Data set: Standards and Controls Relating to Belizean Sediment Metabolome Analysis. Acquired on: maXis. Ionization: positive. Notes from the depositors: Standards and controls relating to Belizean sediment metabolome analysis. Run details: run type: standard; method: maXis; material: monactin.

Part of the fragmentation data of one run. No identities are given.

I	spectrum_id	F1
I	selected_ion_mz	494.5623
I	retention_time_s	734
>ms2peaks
peak 101.097 2
peak 137.130 3
peak 177.091 3
peak 177.140 2
peak 190.181 2
peak 211.081 2
peak 219.174 2
peak 242.280 3
peak 271.328 3
peak 305.288 4
peak 308.248 2
peak 328.185 2
peak 375.385 3
peak 382.349 2
peak 390.241 2
peak 394.343 2
peak 457.855 2
peak 478.436 2
peak 491.517 2
peak 492.254 2
peak 492.555 2
peak 494.565 100
END

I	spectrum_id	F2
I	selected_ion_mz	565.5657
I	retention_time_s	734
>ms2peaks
peak 281.295 10
peak 282.279 41
peak 283.283 10
peak 284.287 1
peak 299.304 9
peak 300.310 2
peak 309.326 9
peak 310.310 47
peak 311.313 11
peak 312.314 1
peak 327.336 8
peak 328.342 2
peak 565.566 100
END

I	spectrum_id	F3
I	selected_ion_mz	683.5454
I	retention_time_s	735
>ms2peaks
peak 81.032 2
peak 87.042 2
peak 117.072 2
peak 117.092 2
peak 140.909 3
peak 141.100 2
peak 179.112 2
peak 209.112 2
peak 283.259 4
peak 329.247 2
peak 330.716 2
peak 369.253 2
peak 396.306 2
peak 438.276 2
peak 516.959 2
peak 522.627 2
peak 555.527 2
peak 640.018 2
peak 680.447 2
peak 681.421 2
peak 681.530 2
peak 683.544 100
END

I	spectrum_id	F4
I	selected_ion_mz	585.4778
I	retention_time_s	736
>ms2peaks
peak 117.085 7
peak 189.095 8
peak 200.140 11
peak 231.057 12
peak 248.080 7
peak 249.083 8
peak 268.204 10
peak 286.253 21
peak 287.118 22
peak 288.124 7
peak 304.144 10
peak 368.328 6
peak 394.359 8
peak 419.197 9
peak 473.322 13
peak 475.257 17
peak 476.256 9
peak 495.463 7
peak 499.401 30
peak 500.411 9
peak 531.328 8
peak 585.478 100
END

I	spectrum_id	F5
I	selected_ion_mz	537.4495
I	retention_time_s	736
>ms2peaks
peak 87.976 3
peak 90.973 4
peak 97.100 4
peak 175.134 3
peak 199.847 3
peak 203.070 3
peak 207.136 4
peak 208.042 2
peak 252.170 3
peak 272.244 3
peak 278.205 3
peak 282.281 30
peak 284.333 3
peak 364.778 3
peak 365.166 3
peak 478.294 3
peak 518.524 3
peak 520.584 3
peak 534.224 3
peak 535.363 3
peak 535.430 6
peak 537.448 100
END

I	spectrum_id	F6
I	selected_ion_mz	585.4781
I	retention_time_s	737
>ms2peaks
peak 108.082 8
peak 156.110 5
peak 175.128 5
peak 215.167 5
peak 233.170 8
peak 237.986 5
peak 248.085 10
peak 249.090 6
peak 286.254 37
peak 287.121 11
peak 298.245 6
peak 304.148 19
peak 326.279 5
peak 394.337 7
peak 473.316 5
peak 475.257 6
peak 476.265 5
peak 494.449 5
peak 499.402 28
peak 500.402 8
peak 531.322 8
peak 585.478 100
END

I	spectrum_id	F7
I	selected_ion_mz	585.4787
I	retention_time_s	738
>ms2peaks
peak 117.086 6
peak 133.087 7
peak 182.102 6
peak 203.124 6
peak 233.172 6
peak 245.163 9
peak 286.252 32
peak 287.118 14
peak 298.255 7
peak 313.272 9
peak 326.281 5
peak 396.380 6
peak 419.204 8
peak 475.260 10
peak 494.438 7
peak 499.407 34
peak 500.414 14
peak 522.592 8
peak 523.610 6
peak 564.504 13
peak 583.493 7
peak 585.477 100
END

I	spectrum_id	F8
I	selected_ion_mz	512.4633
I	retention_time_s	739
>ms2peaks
peak 89.056 17
peak 122.060 9
peak 146.121 14
peak 168.029 8
peak 188.144 8
peak 254.253 8
peak 283.260 16
peak 286.251 42
peak 287.249 9
peak 302.796 10
peak 315.114 10
peak 326.218 9
peak 351.261 10
peak 381.329 15
peak 407.378 9
peak 469.362 8
peak 482.774 8
peak 509.411 19
peak 509.583 65
peak 510.471 23
peak 510.587 26
peak 512.468 100
END

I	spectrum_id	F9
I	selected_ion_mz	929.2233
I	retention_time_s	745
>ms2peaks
peak 223.068 20
peak 224.065 11
peak 225.043 32
peak 285.007 22
peak 297.082 12
peak 299.059 37
peak 301.060 12
peak 355.070 32
peak 356.066 22
peak 357.063 20
peak 359.027 19
peak 371.098 70
peak 372.101 30
peak 373.100 26
peak 374.092 12
peak 430.085 13
peak 445.118 22
peak 446.116 21
peak 447.118 14
peak 448.118 11
peak 925.278 11
peak 929.231 100
END

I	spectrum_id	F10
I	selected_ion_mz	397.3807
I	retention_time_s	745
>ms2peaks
peak 83.086 21
peak 87.043 12
peak 95.081 15
peak 105.064 15
peak 109.094 15
peak 119.085 11
peak 123.115 23
peak 135.121 23
peak 148.114 13
peak 175.143 12
peak 177.153 11
peak 183.132 12
peak 189.158 10
peak 201.160 11
peak 203.172 12
peak 233.222 12
peak 239.167 12
peak 257.224 20
peak 275.830 15
peak 284.779 11
peak 341.141 15
peak 397.385 100
END

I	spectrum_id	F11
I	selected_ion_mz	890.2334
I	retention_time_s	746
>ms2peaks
peak 149.043 27
peak 167.055 11
peak 221.084 18
peak 225.042 28
peak 239.093 50
peak 240.094 13
peak 267.000 8
peak 281.051 16
peak 285.011 16
peak 295.099 13
peak 299.059 33
peak 300.061 11
peak 355.069 70
peak 356.069 22
peak 357.068 22
peak 359.027 30
peak 360.025 13
peak 369.121 10
peak 400.986 8
peak 429.089 100
peak 430.088 30
peak 431.087 17
END

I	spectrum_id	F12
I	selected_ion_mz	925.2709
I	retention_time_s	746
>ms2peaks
peak 223.063 10
peak 225.040 10
peak 266.997 7
peak 281.048 6
peak 285.007 12
peak 299.061 16
peak 300.061 4
peak 355.068 21
peak 356.068 6
peak 357.069 5
peak 359.030 11
peak 371.101 36
peak 372.103 8
peak 373.101 6
peak 429.087 11
peak 431.086 5
peak 445.118 17
peak 446.125 5
peak 447.120 5
peak 789.993 6
peak 922.009 100
peak 923.015 27
END
